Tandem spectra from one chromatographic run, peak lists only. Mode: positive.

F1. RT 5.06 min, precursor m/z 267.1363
153.0690 [55]
154.0757 [50]
155.0845 [62]
165.0696 [63]
166.0763 [47]
168.0913 [63]
178.0764 [52]
179.0829 [100]
191.0864 [59]
193.0999 [64]

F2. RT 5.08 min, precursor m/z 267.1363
128.0652 [51]
153.0697 [56]
165.0687 [91]
167.0853 [55]
168.0929 [68]
178.0785 [80]
179.0822 [100]
182.0716 [63]
192.0922 [58]
207.1180 [66]

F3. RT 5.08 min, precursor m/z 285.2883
115.0541 [50]
128.0627 [33]
129.0693 [47]
141.0703 [53]
153.0701 [31]
155.0858 [27]
165.0701 [27]
166.0759 [28]
240.2325 [100]
241.2389 [27]

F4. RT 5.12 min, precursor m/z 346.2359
105.0690 [27]
145.0339 [15]
147.0831 [21]
165.1122 [22]
174.9938 [16]
190.0966 [15]
195.0149 [15]
236.1276 [28]
306.9672 [17]
346.2374 [100]

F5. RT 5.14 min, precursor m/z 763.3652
104.1063 [62]
158.9617 [86]
209.0347 [64]
341.0632 [63]
370.1154 [68]
377.1900 [63]
405.2145 [100]
405.2439 [67]
560.7663 [67]
745.3373 [69]

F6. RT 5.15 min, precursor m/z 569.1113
131.0498 [42]
171.0805 [100]
172.0842 [36]
183.0380 [20]
201.0483 [40]
244.0232 [22]
251.0036 [46]
253.0051 [22]
268.0982 [20]
390.0335 [27]

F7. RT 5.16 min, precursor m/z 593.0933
205.0209 [17]
228.0509 [7]
247.0334 [9]
341.0957 [7]
349.0669 [7]
367.0757 [100]
368.0780 [21]
369.0825 [11]
389.1928 [8]
591.0866 [7]

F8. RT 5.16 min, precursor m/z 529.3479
146.1194 [10]
211.1146 [10]
229.1040 [11]
345.2373 [11]
361.2396 [11]
413.0659 [13]
445.2903 [15]
446.2939 [17]
527.3418 [12]
529.3492 [100]

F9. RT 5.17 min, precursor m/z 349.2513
100.1135 [46]
101.1129 [16]
115.0368 [20]
119.0840 [17]
121.0983 [18]
146.1187 [100]
147.1232 [14]
175.1467 [18]
243.1393 [16]
347.1208 [19]

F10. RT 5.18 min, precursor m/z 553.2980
127.0386 [4]
211.0943 [5]
274.1656 [5]
311.1624 [5]
327.1390 [4]
392.2415 [5]
493.2792 [5]
495.2039 [6]
551.2855 [5]
553.2983 [100]

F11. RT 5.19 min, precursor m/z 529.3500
142.0797 [11]
155.0071 [10]
191.1051 [10]
207.1029 [16]
210.0460 [11]
336.2729 [10]
342.1117 [13]
361.2394 [14]
457.1511 [11]
529.3512 [100]

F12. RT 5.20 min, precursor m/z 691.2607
333.0617 [25]
334.1922 [24]
335.2101 [25]
339.1548 [36]
351.2480 [26]
353.1467 [28]
408.0172 [26]
666.3083 [23]
689.3879 [25]
691.2536 [100]

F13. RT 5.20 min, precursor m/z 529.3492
103.0451 [27]
151.1023 [26]
345.2430 [38]
346.2451 [34]
385.6711 [28]
454.3724 [41]
498.3354 [27]
527.2814 [32]
527.3319 [28]
529.3519 [100]

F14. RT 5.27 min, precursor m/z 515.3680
119.0903 [5]
149.0942 [10]
209.1181 [7]
266.1744 [5]
329.2426 [23]
330.2537 [10]
338.0710 [5]
347.2558 [26]
496.3590 [5]
515.3694 [100]

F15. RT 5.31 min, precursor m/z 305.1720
107.0508 [15]
125.0231 [16]
135.0793 [24]
137.0591 [15]
149.0592 [19]
167.0813 [15]
182.0580 [19]
195.0640 [100]
196.0681 [20]
206.1073 [14]

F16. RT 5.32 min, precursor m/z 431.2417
110.0719 [21]
156.0392 [51]
158.9956 [22]
188.1152 [29]
211.0393 [20]
221.0427 [21]
266.1083 [35]
324.2368 [20]
325.1094 [38]
431.2361 [100]

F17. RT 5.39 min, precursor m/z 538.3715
194.1102 [15]
236.1463 [22]
359.1146 [15]
421.3073 [17]
439.3310 [17]
520.3640 [100]
521.3732 [57]
522.3775 [33]
536.3428 [15]
536.3719 [16]

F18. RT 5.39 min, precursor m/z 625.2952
161.1324 [11]
183.0511 [16]
207.0600 [11]
331.1867 [13]
341.1180 [12]
342.1155 [17]
391.1467 [14]
565.2767 [15]
566.2829 [17]
625.2979 [100]

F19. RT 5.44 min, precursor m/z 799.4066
379.2724 [10]
398.8990 [10]
414.1058 [10]
441.1072 [9]
466.2636 [9]
527.1580 [20]
564.2735 [10]
795.3248 [10]
797.3685 [14]
799.4125 [100]

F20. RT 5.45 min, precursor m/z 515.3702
191.1045 [18]
329.2459 [37]
330.2504 [6]
345.2393 [25]
346.2474 [8]
347.2535 [24]
429.3070 [15]
497.3643 [7]
513.3555 [73]
515.3705 [100]

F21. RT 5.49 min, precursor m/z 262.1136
116.0601 [45]
121.1005 [40]
131.0027 [100]
143.1111 [43]
153.0264 [39]
156.0332 [66]
164.9872 [38]
181.0988 [39]
181.9032 [37]
236.0481 [39]

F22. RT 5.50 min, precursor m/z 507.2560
137.0649 [21]
199.1191 [18]
207.1143 [24]
237.1409 [18]
262.0796 [21]
263.1173 [18]
314.2277 [18]
330.7884 [19]
349.2158 [20]
507.2560 [100]

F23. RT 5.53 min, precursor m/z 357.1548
105.0717 [39]
147.0302 [37]
156.0370 [58]
195.0999 [77]
219.0483 [44]
276.1338 [100]
293.0529 [53]
311.0605 [34]
355.1517 [39]
357.1519 [52]

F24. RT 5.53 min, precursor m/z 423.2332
123.0863 [11]
132.1392 [10]
155.0197 [10]
177.1728 [10]
222.9498 [10]
234.0254 [10]
377.3221 [10]
392.2735 [10]
421.2764 [16]
423.2369 [100]

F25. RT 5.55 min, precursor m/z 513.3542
191.1035 [4]
327.2312 [6]
329.2432 [10]
345.2402 [22]
346.2446 [6]
347.2531 [7]
373.2346 [4]
429.3018 [11]
496.3521 [5]
513.3552 [100]

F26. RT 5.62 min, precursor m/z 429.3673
112.0742 [32]
114.0562 [22]
116.0701 [100]
158.0802 [72]
175.1458 [21]
352.2852 [42]
353.2864 [34]
370.2955 [78]
371.2936 [22]
429.3679 [92]

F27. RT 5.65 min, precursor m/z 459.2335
115.0908 [4]
123.1126 [5]
211.1608 [5]
248.1641 [5]
273.2667 [4]
297.2201 [4]
303.2270 [8]
385.2023 [13]
396.6802 [4]
459.2350 [100]

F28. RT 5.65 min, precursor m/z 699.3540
133.0982 [16]
176.0089 [25]
225.1180 [17]
243.2198 [17]
366.1406 [16]
405.7090 [19]
416.1222 [40]
422.1329 [21]
427.0644 [16]
699.3533 [100]

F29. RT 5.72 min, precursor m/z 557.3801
104.1104 [7]
173.0747 [7]
251.1248 [15]
329.2423 [13]
330.2499 [13]
389.2668 [16]
390.2666 [8]
433.6657 [7]
495.3588 [7]
557.3833 [100]

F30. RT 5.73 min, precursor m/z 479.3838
114.0568 [14]
116.0704 [87]
119.0842 [9]
158.0811 [45]
236.1318 [9]
402.3011 [31]
403.3083 [12]
420.3066 [70]
421.3116 [24]
479.3840 [100]

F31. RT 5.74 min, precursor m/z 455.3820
107.0857 [32]
116.0713 [100]
158.0815 [65]
161.0939 [26]
249.0927 [28]
361.1173 [21]
378.3009 [39]
379.3069 [36]
396.3114 [99]
455.3832 [74]

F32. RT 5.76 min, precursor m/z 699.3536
149.1320 [7]
163.0563 [9]
202.1662 [6]
267.2090 [7]
285.2266 [16]
335.2224 [6]
365.0927 [8]
377.2653 [8]
387.2131 [12]
699.3538 [100]

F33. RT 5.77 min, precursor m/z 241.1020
95.0840 [12]
102.9539 [15]
104.9681 [100]
122.9782 [20]
185.0610 [12]
186.0926 [13]
194.1155 [15]
219.0646 [13]
233.0844 [18]
241.1044 [18]

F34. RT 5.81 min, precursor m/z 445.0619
121.0995 [10]
158.0796 [9]
173.0825 [10]
185.0416 [15]
203.0485 [19]
347.0920 [29]
365.1054 [100]
366.1106 [11]
384.3038 [9]
443.3877 [12]

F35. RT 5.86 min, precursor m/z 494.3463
104.1074 [39]
121.0995 [12]
144.1009 [16]
184.0729 [100]
236.1484 [78]
237.1469 [14]
276.1227 [10]
476.3362 [35]
478.3297 [12]
494.3448 [63]

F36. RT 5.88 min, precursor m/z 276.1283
112.9916 [41]
119.0850 [37]
131.0014 [100]
145.1016 [32]
147.0293 [29]
149.0115 [79]
152.9819 [31]
156.0371 [46]
177.0083 [29]
203.0230 [30]

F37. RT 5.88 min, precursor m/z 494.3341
104.1081 [20]
124.9986 [13]
136.9390 [11]
184.0719 [100]
236.1463 [33]
284.1203 [12]
311.2497 [13]
405.2653 [23]
459.2766 [12]
476.3252 [23]

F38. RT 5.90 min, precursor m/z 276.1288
98.9767 [46]
99.9894 [40]
105.0705 [71]
116.9945 [39]
119.0861 [55]
131.0021 [100]
133.0988 [51]
147.0287 [38]
149.0125 [42]
156.0380 [55]

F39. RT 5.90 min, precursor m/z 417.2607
119.0875 [18]
143.0873 [26]
144.1008 [21]
188.1563 [15]
237.1899 [14]
277.1593 [15]
325.1192 [14]
357.1749 [14]
375.1848 [20]
417.2606 [100]

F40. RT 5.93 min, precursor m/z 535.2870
123.0864 [13]
139.1089 [13]
141.0663 [12]
142.9396 [17]
147.1157 [19]
193.1570 [12]
215.1504 [12]
251.1265 [17]
290.1436 [12]
535.2891 [100]

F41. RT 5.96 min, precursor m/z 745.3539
144.1011 [10]
149.1374 [9]
173.1301 [11]
312.1574 [10]
337.1208 [10]
349.2404 [10]
435.3137 [10]
465.1954 [10]
609.3132 [11]
745.3632 [100]

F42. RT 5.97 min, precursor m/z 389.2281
142.0758 [15]
165.0700 [25]
167.0879 [55]
179.0836 [29]
180.0940 [19]
205.0836 [100]
206.0855 [26]
207.1371 [20]
357.1642 [17]
389.2310 [39]

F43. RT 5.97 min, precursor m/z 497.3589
184.0715 [13]
191.0991 [16]
236.1487 [9]
319.1511 [10]
325.1068 [9]
329.2448 [58]
411.2888 [11]
413.2970 [11]
495.3557 [18]
497.3613 [100]

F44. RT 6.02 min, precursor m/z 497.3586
184.0694 [9]
236.1498 [20]
329.2459 [81]
330.2461 [15]
357.2414 [15]
413.3004 [23]
414.3081 [13]
479.3511 [13]
495.3120 [13]
497.3612 [100]

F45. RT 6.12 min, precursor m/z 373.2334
133.1013 [34]
135.1161 [30]
142.9374 [100]
159.0372 [23]
159.1175 [25]
163.1519 [32]
167.0336 [29]
185.0401 [24]
207.0258 [29]
304.9919 [44]

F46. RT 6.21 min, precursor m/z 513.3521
257.1876 [8]
311.2221 [10]
329.2425 [11]
344.2131 [11]
345.2404 [53]
355.1805 [8]
373.2307 [14]
429.2992 [19]
511.3434 [26]
513.3556 [100]

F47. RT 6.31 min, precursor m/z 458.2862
147.1159 [21]
173.0925 [18]
215.1746 [16]
310.6709 [15]
315.1579 [15]
331.1568 [100]
332.1608 [52]
349.1668 [35]
350.1739 [18]
427.2362 [17]

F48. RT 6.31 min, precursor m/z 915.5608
331.1559 [37]
332.1561 [18]
349.1694 [28]
434.1977 [13]
519.2440 [15]
569.3450 [50]
570.3517 [21]
595.2462 [15]
623.3681 [100]
624.3635 [36]

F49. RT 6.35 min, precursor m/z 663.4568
325.2142 [39]
326.2183 [11]
341.2122 [12]
343.2233 [100]
344.2271 [24]
345.1395 [6]
345.2297 [9]
347.2208 [14]
371.2173 [7]
617.2384 [8]

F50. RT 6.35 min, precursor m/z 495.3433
191.1034 [20]
262.1416 [27]
327.2279 [63]
328.2288 [23]
329.2420 [60]
355.2242 [20]
411.2894 [22]
434.2079 [51]
436.2021 [20]
495.3442 [100]

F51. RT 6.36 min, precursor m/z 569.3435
104.1051 [37]
135.1169 [20]
184.0717 [36]
361.1876 [31]
481.2919 [97]
482.2888 [22]
551.2119 [21]
551.3234 [28]
552.3446 [38]
569.3445 [100]

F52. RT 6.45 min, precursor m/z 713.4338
168.0868 [18]
239.1555 [23]
363.2179 [22]
371.2243 [22]
393.6852 [19]
473.2210 [19]
629.2797 [20]
704.4291 [100]
705.4409 [39]
706.4513 [24]

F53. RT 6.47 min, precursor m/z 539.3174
131.0853 [16]
147.0782 [19]
165.1225 [16]
232.1321 [17]
279.1539 [17]
395.4845 [16]
465.2885 [15]
504.2659 [16]
537.3370 [96]
539.3229 [100]

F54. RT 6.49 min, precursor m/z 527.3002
133.1013 [20]
137.0603 [100]
189.0883 [26]
203.1074 [21]
215.1027 [24]
255.1350 [27]
257.1504 [35]
389.2467 [28]
408.2654 [24]
524.3930 [30]

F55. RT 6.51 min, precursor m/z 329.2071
105.0689 [100]
129.0674 [39]
131.0835 [35]
142.0803 [29]
145.0601 [33]
145.1051 [54]
155.0850 [52]
157.1020 [48]
159.1121 [32]
271.0993 [32]

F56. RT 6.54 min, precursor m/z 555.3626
157.1026 [10]
302.1704 [8]
327.2274 [14]
346.2379 [11]
493.3282 [10]
494.3389 [11]
495.3410 [28]
496.3471 [18]
553.3476 [35]
555.3649 [100]

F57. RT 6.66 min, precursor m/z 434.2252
147.0820 [3]
396.2526 [18]
397.2623 [6]
432.2284 [100]
434.2259 [47]

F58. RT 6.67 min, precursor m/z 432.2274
104.0638 [4]
125.0301 [4]
147.0869 [6]
240.1077 [4]
287.1545 [3]
363.1956 [5]
396.2512 [8]
397.2468 [5]
429.3253 [4]
432.2289 [100]

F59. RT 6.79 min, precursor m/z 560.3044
211.1476 [12]
271.1702 [19]
291.1358 [100]
292.1383 [28]
293.1494 [33]
309.1168 [86]
310.1206 [18]
311.1273 [8]
327.1278 [38]
328.1303 [8]

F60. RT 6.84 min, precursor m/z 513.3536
206.1295 [35]
261.1480 [47]
328.2254 [32]
329.2042 [34]
345.1945 [31]
377.1013 [36]
510.3420 [28]
511.3320 [33]
511.3866 [41]
513.3557 [100]

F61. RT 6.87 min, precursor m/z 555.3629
255.2144 [16]
309.1129 [25]
343.2465 [19]
345.1517 [16]
351.1040 [16]
418.2188 [18]
471.3239 [17]
495.3460 [51]
496.3492 [40]
553.3505 [100]

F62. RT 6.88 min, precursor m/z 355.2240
107.0820 [23]
117.0702 [29]
121.0656 [36]
157.1032 [27]
161.0161 [23]
197.0104 [23]
203.1414 [23]
241.1143 [27]
271.0937 [31]
309.1156 [100]

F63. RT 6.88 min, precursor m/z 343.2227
109.1013 [19]
125.0659 [18]
137.0596 [100]
138.0618 [29]
145.1014 [28]
165.0760 [24]
168.0072 [18]
171.0831 [20]
204.1865 [25]
245.0861 [18]

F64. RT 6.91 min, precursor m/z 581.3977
109.1020 [54]
157.1022 [34]
183.1161 [25]
213.1354 [33]
309.1186 [42]
310.1214 [33]
311.1216 [30]
313.1162 [27]
315.1324 [100]
327.1276 [40]

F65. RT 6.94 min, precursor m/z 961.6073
341.2104 [42]
342.2127 [29]
343.2083 [8]
345.2038 [100]
346.2094 [20]
347.2240 [12]
498.3939 [6]
639.4089 [26]
640.4009 [10]
678.3274 [7]

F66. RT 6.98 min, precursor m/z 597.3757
131.0853 [11]
182.1043 [8]
183.1143 [8]
201.1714 [7]
315.1256 [10]
348.2306 [7]
384.7021 [7]
537.3527 [13]
595.2356 [7]
597.3759 [100]

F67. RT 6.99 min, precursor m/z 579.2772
201.1347 [17]
258.2850 [17]
263.1469 [18]
291.1508 [23]
309.1179 [100]
310.1212 [36]
311.8893 [19]
315.1841 [17]
327.1265 [35]
445.0898 [19]

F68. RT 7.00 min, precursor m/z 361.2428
98.9790 [11]
102.9540 [17]
104.9679 [50]
110.9757 [10]
122.9786 [23]
163.0347 [18]
165.0269 [10]
189.1265 [10]
210.9091 [10]
361.2415 [100]

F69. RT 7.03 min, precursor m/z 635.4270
263.1084 [5]
283.1337 [5]
327.1914 [12]
329.2064 [100]
330.2135 [15]
331.2256 [20]
332.2304 [6]
355.2218 [8]
362.0622 [5]
569.2796 [5]

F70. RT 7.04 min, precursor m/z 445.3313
135.0430 [43]
137.0596 [36]
149.0585 [25]
163.0388 [100]
163.0734 [31]
177.0550 [41]
177.0890 [37]
191.1053 [55]
205.1228 [23]
221.0770 [35]

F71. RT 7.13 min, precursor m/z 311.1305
117.0688 [40]
128.0625 [44]
129.0692 [100]
141.0716 [38]
143.0835 [57]
155.0130 [36]
171.1197 [37]
173.0270 [33]
209.0498 [32]
237.0997 [33]

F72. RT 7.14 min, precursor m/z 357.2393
121.0989 [30]
142.0797 [22]
175.0995 [20]
179.0040 [23]
237.0912 [24]
257.1167 [22]
311.1325 [100]
326.2578 [23]
329.1391 [51]
330.1514 [34]

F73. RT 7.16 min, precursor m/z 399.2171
117.0699 [16]
137.0719 [16]
158.0012 [37]
159.0079 [100]
175.0387 [18]
311.1251 [22]
313.1363 [18]
313.1729 [20]
320.1716 [16]
399.2123 [22]

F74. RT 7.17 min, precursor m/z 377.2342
105.0046 [31]
111.1183 [16]
119.0153 [100]
123.0154 [17]
129.0699 [16]
131.0821 [27]
158.1047 [17]
181.1148 [16]
223.0327 [17]
300.0815 [19]

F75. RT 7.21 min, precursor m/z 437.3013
139.1137 [14]
149.0910 [10]
173.1322 [10]
201.1634 [12]
213.0828 [13]
280.1795 [10]
285.2356 [12]
357.1743 [12]
396.1419 [11]
437.3043 [100]

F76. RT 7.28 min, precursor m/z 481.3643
97.0718 [12]
191.1055 [32]
205.1856 [12]
313.2458 [48]
329.2411 [19]
330.2471 [24]
397.3083 [38]
433.1866 [12]
479.2284 [23]
481.3644 [100]

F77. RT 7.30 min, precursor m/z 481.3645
191.1039 [21]
192.1088 [6]
313.2499 [23]
329.2449 [45]
330.2489 [11]
341.2419 [18]
397.3085 [39]
398.3114 [10]
463.3529 [11]
481.3653 [100]

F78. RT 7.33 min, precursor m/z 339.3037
105.0712 [54]
107.0870 [100]
109.1024 [75]
119.0848 [66]
145.1001 [66]
147.1168 [67]
159.1140 [77]
173.1304 [54]
175.1470 [76]
187.1518 [54]

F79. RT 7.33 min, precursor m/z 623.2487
295.1648 [19]
333.2383 [22]
336.2115 [19]
357.2422 [32]
545.2188 [36]
573.2172 [33]
605.2377 [100]
605.3932 [20]
621.2200 [23]
623.2492 [62]

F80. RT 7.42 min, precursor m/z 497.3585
258.1836 [3]
327.1905 [3]
327.2283 [3]
345.2393 [54]
346.2442 [13]
355.2276 [5]
355.2595 [10]
413.3037 [3]
495.3451 [31]
497.3610 [100]

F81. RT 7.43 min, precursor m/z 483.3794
191.0996 [18]
241.1140 [8]
265.0748 [8]
281.2496 [7]
341.2524 [7]
414.3572 [8]
433.1894 [7]
481.2077 [8]
481.3653 [22]
483.3808 [100]

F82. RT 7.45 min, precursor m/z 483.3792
176.1118 [19]
199.1526 [19]
313.2466 [32]
355.1876 [21]
360.2314 [27]
397.2995 [22]
400.3151 [21]
473.2338 [21]
481.3675 [100]
483.3792 [76]

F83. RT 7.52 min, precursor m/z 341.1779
129.9930 [32]
133.0657 [24]
139.0005 [32]
185.0836 [25]
212.0693 [32]
233.0775 [40]
251.0994 [25]
263.0979 [30]
301.1953 [29]
341.1794 [100]

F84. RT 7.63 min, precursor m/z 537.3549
307.1767 [3]
457.3480 [3]
463.3162 [3]
477.3351 [12]
478.3383 [7]
496.2806 [3]
509.2630 [4]
530.2357 [3]
535.3310 [3]
537.3574 [100]

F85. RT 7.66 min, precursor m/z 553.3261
129.1082 [10]
191.1488 [13]
199.1441 [12]
219.1706 [12]
283.1682 [11]
309.2132 [17]
347.2003 [11]
522.2469 [13]
551.2628 [19]
553.3340 [100]

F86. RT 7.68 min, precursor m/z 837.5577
234.1161 [4]
356.9034 [5]
383.1303 [4]
423.2021 [4]
537.3568 [100]
537.5648 [5]
538.3610 [36]
539.3508 [13]
540.3600 [4]
582.6731 [5]

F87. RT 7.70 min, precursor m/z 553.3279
107.0879 [11]
133.1037 [8]
163.1084 [7]
163.1437 [8]
273.2271 [7]
297.2337 [8]
302.1985 [7]
347.1928 [8]
475.2367 [19]
553.3314 [100]

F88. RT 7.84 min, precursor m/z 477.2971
108.0601 [6]
176.1146 [7]
191.1020 [6]
257.1127 [7]
311.2286 [18]
371.1578 [6]
418.2431 [7]
419.2042 [9]
475.3329 [8]
477.2976 [100]

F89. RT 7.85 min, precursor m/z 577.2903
293.1493 [51]
307.1307 [100]
308.1311 [17]
309.1386 [22]
310.1451 [16]
361.0820 [14]
423.2028 [23]
575.1515 [15]
575.3973 [17]
577.2847 [20]

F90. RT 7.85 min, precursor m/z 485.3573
203.0681 [63]
204.0663 [15]
337.1201 [16]
347.1921 [29]
349.2134 [53]
350.2185 [16]
386.2615 [15]
482.3601 [20]
483.3738 [20]
485.3614 [100]

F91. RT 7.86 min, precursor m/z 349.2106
105.0690 [55]
109.0990 [52]
135.1119 [51]
145.0962 [51]
251.1009 [54]
254.1565 [53]
267.0710 [51]
269.1305 [55]
289.1541 [52]
347.1904 [100]

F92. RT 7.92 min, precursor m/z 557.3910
140.1457 [8]
217.1102 [8]
236.9200 [9]
291.1387 [16]
351.2154 [10]
525.3781 [10]
526.3584 [10]
527.3810 [9]
528.3894 [8]
557.3920 [100]

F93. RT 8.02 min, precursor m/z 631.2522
349.2094 [30]
359.2122 [37]
537.2244 [76]
538.2253 [44]
555.2343 [100]
581.2169 [44]
587.2505 [25]
588.2750 [26]
613.2379 [33]
631.2596 [66]

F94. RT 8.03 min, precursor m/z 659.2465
109.0990 [19]
143.0896 [20]
185.1295 [19]
256.0606 [19]
288.9207 [34]
299.1846 [20]
325.2087 [18]
350.2652 [19]
387.2188 [22]
659.2425 [100]

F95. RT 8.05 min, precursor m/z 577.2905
125.0255 [13]
172.0853 [29]
209.0634 [14]
293.1466 [30]
307.1262 [100]
308.1342 [38]
308.1678 [14]
308.1958 [13]
310.1449 [15]
577.2925 [35]

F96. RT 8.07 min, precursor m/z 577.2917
158.0303 [14]
215.0481 [10]
293.1487 [26]
297.1310 [10]
297.2580 [11]
307.1299 [100]
308.1333 [36]
325.1408 [10]
520.3517 [11]
577.2899 [18]

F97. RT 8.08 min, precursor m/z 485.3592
133.0959 [18]
147.1146 [16]
151.1146 [20]
243.2106 [18]
262.9199 [18]
303.2583 [16]
349.2053 [39]
371.8676 [17]
482.3844 [26]
485.3587 [100]

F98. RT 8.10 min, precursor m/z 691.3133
200.9547 [16]
260.1410 [16]
313.2171 [18]
376.2834 [59]
417.2190 [17]
423.1915 [20]
623.2763 [31]
624.2603 [18]
649.1557 [16]
691.3149 [100]

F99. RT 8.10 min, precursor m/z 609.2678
150.1304 [14]
200.9529 [33]
226.9504 [26]
306.1183 [16]
364.3158 [16]
475.2418 [14]
549.2623 [19]
559.2399 [29]
591.2604 [21]
609.2711 [100]

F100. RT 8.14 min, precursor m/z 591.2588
217.1636 [5]
231.2360 [5]
405.2849 [6]
515.2440 [5]
532.2481 [9]
533.2516 [11]
534.2510 [5]
588.4078 [6]
589.2462 [7]
591.2612 [100]

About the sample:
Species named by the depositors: Scleractinia
Mass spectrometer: maXis
Preparation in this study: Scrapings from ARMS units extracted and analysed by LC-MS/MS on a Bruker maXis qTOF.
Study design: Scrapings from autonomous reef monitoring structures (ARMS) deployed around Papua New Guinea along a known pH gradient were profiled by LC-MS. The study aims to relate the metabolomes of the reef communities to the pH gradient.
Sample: setting: coral reef with pH gradient, Papua New Guinea; material: ARMS unit scrapings; method: maXis qTOF LC-MS
Study: Papua New Guinea pH gradient ARMS
Tags: marine, coral, ARMS
MassIVE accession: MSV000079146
